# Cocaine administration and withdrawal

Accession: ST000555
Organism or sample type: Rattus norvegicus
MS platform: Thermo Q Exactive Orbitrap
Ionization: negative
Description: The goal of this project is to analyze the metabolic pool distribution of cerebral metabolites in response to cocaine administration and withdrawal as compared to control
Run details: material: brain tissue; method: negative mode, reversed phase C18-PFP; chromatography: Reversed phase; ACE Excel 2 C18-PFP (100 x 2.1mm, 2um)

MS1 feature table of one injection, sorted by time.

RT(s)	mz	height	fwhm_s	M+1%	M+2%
374	423.0	1.3e4	3	-	-
374	730.1	1.3e4	3	-	-
374	595.4	1.2e4	2	-	-
374	961.8	1.0e4	4	-	-
374	962.8	1.0e4	3	-	-
374	996.1	9.5e3	5	-	-
374	969.2	9.3e3	7	-	-
374	948.5	6.6e3	5	-	-
374	693.6	6.4e3	6	-	-
374	404.6	5.9e3	3	-	-
374	771.5	5.8e3	3	-	-
374	784.5	5.6e3	3	-	-
374	711.7	5.6e3	3	-	-
374	956.8	3.9e4	5	56	-
374	939.8	3.7e4	5	-	-
374	938.9	3.1e4	3	-	-
374	900.3	2.4e4	6	-	-
374	930.8	1.8e4	10	85	-
374	987.6	1.4e4	4	76	-
374	892.2	1.3e4	4	-	-
374	808.1	1.3e4	3	-	-
374	909.3	1.3e4	4	-	-
374	713.6	1.3e4	6	-	-
374	949.4	7.2e3	3	-	-
374	991.2	6.3e3	6	-	-
374	755.6	6.2e3	4	-	-
374	650.9	6.1e3	4	-	-
374	837.8	5.5e3	4	-	-
374	978.7	4.6e4	7	-	-
374	354.1	3.3e4	3	-	-
374	960.0	2.3e4	5	81	-
374	981.0	1.8e4	3	-	-
374	944.3	1.7e4	5	-	-
374	952.4	1.5e4	8	-	-
374	963.3	1.3e4	3	-	-
374	785.0	1.1e4	3	40	-
374	748.6	1.0e4	2	-	-
374	729.0	7.9e3	3	-	-
374	803.9	7.8e3	6	-	-
374	637.5	7.1e3	4	-	-
374	816.8	6.0e3	6	-	-
375	328.8	3.2e4	2	-	-
375	256.3	2.8e4	3	-	-
375	372.2	2.0e4	4	-	-
375	992.3	1.3e4	2	-	-
375	799.1	1.0e4	3	-	-
375	972.9	1.0e4	3	83	-
375	629.6	8.9e3	4	-	-
375	393.6	8.3e3	3	-	-
375	327.2	7.5e3	4	-	-
375	999.5	7.4e3	3	-	-
375	774.1	7.2e3	4	-	-
375	738.9	6.5e3	3	-	-
375	293.3	5.8e3	5	-	-
375	584.5	5.6e3	3	-	-
375	242.9	5.2e3	8	-	-
375	339.4	3.4e4	3	22	-
375	938.3	1.3e4	2	-	-
375	984.9	1.0e4	4	-	-
375	851.5	1.0e4	5	-	-
375	994.1	9.8e3	3	-	-
375	907.0	8.9e3	3	-	-
375	818.2	7.3e3	4	-	-
375	935.3	6.9e3	8	-	-
375	793.9	6.0e3	4	-	-
375	816.1	5.9e3	2	-	-
375	498.7	5.2e3	6	-	-
376	370.9	1.3e4	1	-	-
376	911.8	1.2e4	2	-	-
376	167.0	1.0e4	7	-	-
376	943.5	9.8e3	2	-	-
376	921.8	9.7e3	5	-	-
376	856.2	8.6e3	2	-	-
376	802.3	7.5e3	3	-	-
376	892.7	7.2e3	2	-	-
376	454.6	6.2e3	5	-	-
376	885.2	5.3e3	4	-	-
376	295.0	5.1e3	5	-	-
376	440.6	2.6e4	5	-	-
376	484.7	2.5e4	4	11	-
376	272.8	2.2e4	6	-	-
376	250.8	2.2e4	7	-	-
376	185.0	1.5e4	8	-	-
376	824.8	1.4e4	4	-	-
376	732.7	8.9e3	2	70	-
376	707.4	7.0e3	4	-	-
376	189.0	6.9e3	6	-	-
376	439.7	6.4e3	4	-	-
376	206.8	6.3e3	7	-	-
376	418.8	6.0e3	5	-	-
376	744.0	5.4e3	10	-	-
376	770.9	5.4e3	3	-	-
376	547.0	5.2e3	3	-	-
377	400.9	4.4e4	5	-	-
377	356.8	2.5e4	6	17	-
377	334.8	2.3e4	5	-	-
377	506.9	1.6e4	5	18	25
377	101.0	1.5e4	12	11	19
377	348.1	1.3e4	3	-	-
377	612.9	1.2e4	3	18	-
377	286.8	1.1e4	4	-	-
377	990.3	8.0e3	4	-	-
377	264.8	7.5e3	4	-	-
377	392.4	5.5e3	3	-	-
377	431.8	5.4e3	6	-	-
377	370.7	1.1e4	4	-	-
377	416.9	6.1e3	5	-	-
377	654.8	5.1e3	2	-	-
378	228.8	1.5e4	8	-	-
378	925.0	8.5e3	3	-	-
378	436.8	6.9e3	5	27	-
378	348.7	6.0e3	3	-	-
378	568.4	5.6e3	3	-	-
378	522.3	1.3e4	5	42	-
378	520.4	7.3e3	6	-	-
378	334.2	7.1e3	5	-	-
378	389.8	6.2e3	4	-	-
379	145.0	2.1e4	8	-	-
381	267.0	6.1e3	7	-	-
389	95.0	9.5e3	30	-	-
